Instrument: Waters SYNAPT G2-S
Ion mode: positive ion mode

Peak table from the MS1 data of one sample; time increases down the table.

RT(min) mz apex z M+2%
12.24 138.103 1.2e3 - -
12.24 598.838 5.9e2 - -
12.24 480.832 4.2e2 - -
12.24 719.519 3.1e2 - -
12.24 165.048 2.7e2 - -
12.24 166.133 2.3e2 - -
12.24 166.087 2.2e2 - -
12.24 163.087 2.0e2 - -
12.24 836.744 1.9e2 - -
12.24 725.295 1.9e2 - -
12.30 280.096 5.1e2 - -
12.30 277.106 4.9e2 - -
12.30 761.559 4.2e2 - -
12.30 631.272 3.5e2 - -
12.30 845.707 3.1e2 - -
12.30 181.134 2.9e2 - -
12.30 370.869 2.5e2 - -
12.30 141.067 2.1e2 - -
12.30 282.279 2.0e2 - -
12.35 761.571 5.4e2 - -
12.35 130.065 4.6e2 - -
12.35 121.040 3.0e2 - -
12.35 205.142 2.4e2 - -
12.35 192.911 2.0e2 - -
12.35 272.152 1.8e2 - -
12.43 123.092 1.5e3 - -
12.43 354.284 5.8e2 - -
12.43 262.113 2.7e2 - -
12.43 803.663 1.6e2 - -
12.49 672.766 3.8e2 - -
12.49 164.144 3.5e2 - -
12.49 168.138 3.4e2 - -
12.49 304.300 3.2e2 - -
12.49 824.713 2.8e2 - -
12.49 167.079 2.6e2 - -
12.49 377.207 2.6e2 - -
12.49 290.846 2.5e2 - -
12.57 125.108 1.9e3 - -
12.57 831.677 6.5e2 - -
12.57 400.218 4.0e2 - -
12.57 417.114 3.4e2 - -
12.57 334.097 3.3e2 - -
12.57 792.763 2.8e2 - -
12.57 817.676 2.8e2 - -
12.57 241.177 2.4e2 - -
12.57 338.283 2.3e2 - -
12.57 180.103 2.1e2 - -
12.57 700.763 1.6e2 - -
12.62 845.694 6.2e2 - -
12.62 802.794 3.5e2 - -
12.62 127.087 3.3e2 - -
12.62 350.253 2.9e2 - -
12.62 182.191 2.8e2 - -
12.62 189.053 2.6e2 - -
12.62 110.060 2.5e2 - -
12.62 289.152 2.4e2 - -
12.62 380.896 2.3e2 - -
12.62 496.806 1.8e2 - -
12.62 256.263 1.6e2 - -
12.70 430.388 3.7e2 - -
12.70 283.224 3.2e2 - -
12.70 479.847 3.2e2 - -
12.70 313.160 3.2e2 - -
12.70 616.808 3.1e2 - -
12.70 255.060 2.9e2 - -
12.70 157.083 2.7e2 - -
12.70 294.938 2.5e2 - -
12.70 493.222 2.5e2 - -
12.70 155.117 2.3e2 - -
12.70 209.127 2.2e2 - -
12.76 333.094 1.1e3 - -
12.76 377.119 9.8e2 - -
12.76 483.176 8.8e2 - -
12.76 467.204 6.2e2 - -
12.76 499.150 5.3e2 - -
12.76 103.076 3.8e2 - -
12.76 190.108 3.6e2 - -
12.76 313.163 3.4e2 - -
12.76 656.798 2.7e2 - -
12.76 152.107 2.7e2 - -
12.76 445.166 2.5e2 - -
12.76 126.090 2.5e2 - -
12.76 588.803 2.4e2 - -
12.76 118.065 2.3e2 - -
12.76 152.022 2.1e2 - -
12.76 255.978 1.8e2 - -
12.82 122.097 1.2e3 - -
12.82 318.124 5.6e2 - -
12.82 698.768 5.2e2 - -
12.82 402.357 3.8e2 - -
12.82 356.192 3.3e2 - -
12.82 113.071 2.7e2 - -
12.82 114.092 2.7e2 - -
12.82 337.235 2.5e2 - -
12.82 595.233 2.5e2 - -
12.90 174.128 1.0e3 - -
12.90 381.109 5.5e2 - -
12.90 264.847 5.4e2 - -
12.90 177.113 4.8e2 - -
12.90 229.068 4.8e2 - -
12.90 178.134 4.0e2 - -
12.90 201.111 3.9e2 - -
12.90 240.003 3.7e2 - -
12.90 199.096 3.6e2 - -
12.90 192.113 3.6e2 - -
12.90 164.107 3.0e2 - -
12.90 166.951 2.9e2 - -
12.90 305.098 2.6e2 - -
12.90 156.080 2.4e2 - -
12.95 135.092 4.7e2 - -
12.95 536.167 4.5e2 - -
12.95 133.077 3.6e2 - -
12.95 236.166 3.6e2 - -
12.95 421.233 2.7e2 - -
12.95 165.138 2.5e2 - -
13.03 162.103 1.0e3 - -
13.03 152.118 6.4e2 - -
13.03 175.132 5.8e2 - -
13.03 177.139 2.8e2 - -
13.03 261.074 2.4e2 - -
13.09 245.135 3.9e2 - -
13.09 179.129 3.3e2 - -
13.09 391.155 2.7e2 - -
13.09 166.121 1.8e2 - -
13.17 109.076 9.7e2 - -
13.17 846.699 7.6e2 - -
13.17 421.146 7.2e2 - -
13.17 331.208 6.5e2 - -
13.17 463.877 6.3e2 - -
13.17 166.109 6.2e2 - -
13.17 191.130 5.0e2 - -
13.17 208.144 4.4e2 - -
13.17 179.117 4.3e2 - -
13.17 149.107 4.2e2 - -
13.17 174.102 3.8e2 - -
13.17 681.269 3.0e2 - -
13.22 360.243 1.0e3 - -
13.22 290.074 9.9e2 - -
13.22 107.061 9.4e2 - -
13.22 405.172 8.5e2 - -
13.22 355.131 8.0e2 - -
13.22 178.122 7.8e2 - -
13.22 139.915 7.4e2 - -
13.22 479.851 7.0e2 - -
13.22 292.072 6.8e2 - -
13.22 206.886 6.7e2 - -
13.22 495.823 5.3e2 - -
13.22 637.244 5.1e2 - -
13.22 168.113 5.0e2 - -
13.22 167.083 4.7e2 - -
13.22 249.048 4.7e2 - -
13.22 274.168 4.7e2 - -
13.22 206.140 4.5e2 - -
13.22 404.112 3.9e2 - -
13.22 768.753 3.6e2 - -
13.22 489.191 3.6e2 - -
13.22 577.244 3.5e2 - -
13.22 353.208 3.5e2 - -
13.22 182.129 3.2e2 - -
13.28 189.114 1.5e3 - -
13.28 630.784 1.3e3 - -
13.28 766.753 1.2e3 - -
13.28 110.072 1.2e3 - -
13.28 808.736 1.1e3 - -
13.28 494.810 1.1e3 - -
13.28 562.798 8.4e2 - -
13.28 468.807 7.9e2 - -
13.28 817.664 7.6e2 - -
13.28 756.727 7.3e2 - -
13.28 266.841 7.2e2 - -
13.28 480.831 7.2e2 - -
13.28 548.821 6.6e2 - -
13.28 787.585 6.1e2 - -
13.28 259.915 5.9e2 - -
13.28 835.746 5.8e2 - -
13.28 604.781 5.6e2 - -
13.28 832.682 4.9e2 - -
13.28 291.864 4.8e2 - -
13.28 259.903 4.6e2 - -
13.28 674.765 4.0e2 - -
13.28 398.239 3.8e2 - -
13.28 533.218 3.8e2 - -
13.36 216.923 1.5e3 - -
13.42 133.064 1.0e3 - -
13.50 197.916 1.3e3 - -
13.50 258.863 9.2e2 - -
13.50 113.941 9.1e2 - -
13.50 154.967 7.2e2 - -
13.50 138.963 7.0e2 - -
13.50 202.894 5.1e2 - -
13.50 230.869 4.3e2 - -
13.56 160.964 6.8e2 - -
13.56 229.859 3.9e2 - -
13.64 111.969 1.2e3 - -
13.64 100.932 7.1e2 - -
13.64 347.816 4.2e2 - -
13.64 137.946 2.6e2 - -
13.70 247.892 1.9e3 - -
13.70 275.887 1.5e3 - -
13.70 279.864 1.3e3 1 -
